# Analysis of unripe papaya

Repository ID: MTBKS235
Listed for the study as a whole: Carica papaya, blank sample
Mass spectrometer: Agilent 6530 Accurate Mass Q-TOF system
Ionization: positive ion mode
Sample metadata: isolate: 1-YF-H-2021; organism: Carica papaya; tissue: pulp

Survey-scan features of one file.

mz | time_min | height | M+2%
784.594 | 37.50 | 1.5e3 | -
700.562 | 37.50 | 1.3e3 | -
452.353 | 37.51 | 1.5e3 | -
460.363 | 37.51 | 1.3e3 | -
759.566 | 37.51 | 1.3e3 | -
657.529 | 37.51 | 1.3e3 | -
664.456 | 37.52 | 1.3e3 | -
445.388 | 37.52 | 1.3e3 | -
698.582 | 37.52 | 1.8e3 | -
782.569 | 37.53 | 2.2e3 | -
762.583 | 37.53 | 1.9e3 | -
726.616 | 37.53 | 1.8e3 | -
670.557 | 37.53 | 1.7e3 | -
812.555 | 37.53 | 1.5e3 | -
421.320 | 37.53 | 1.5e3 | -
634.460 | 37.53 | 1.3e3 | -
130.050 | 37.54 | 2.0e3 | -
658.519 | 37.54 | 1.4e3 | -
444.384 | 37.56 | 3.0e3 | -
798.632 | 37.56 | 1.5e3 | -
193.142 | 37.58 | 1.3e3 | -
698.573 | 37.59 | 1.8e3 | -
421.317 | 37.59 | 1.4e3 | -
340.377 | 37.65 | 2.8e3 | -
656.522 | 37.65 | 2.6e3 | -
444.387 | 37.66 | 2.4e3 | -
698.572 | 37.66 | 1.8e3 | -
340.378 | 37.67 | 3.2e3 | -
758.568 | 37.67 | 1.4e3 | -
716.524 | 37.67 | 1.4e3 | -
399.234 | 37.67 | 1.3e3 | -
657.520 | 37.68 | 1.6e3 | -
427.372 | 37.68 | 2.9e3 | -
762.587 | 37.68 | 1.3e3 | -
621.267 | 37.71 | 2.5e3 | -
449.329 | 37.71 | 1.3e3 | -
230.245 | 37.73 | 1.5e3 | -
679.498 | 37.75 | 1.6e3 | -
114.093 | 37.76 | 1.3e3 | -
444.390 | 37.76 | 1.6e3 | -
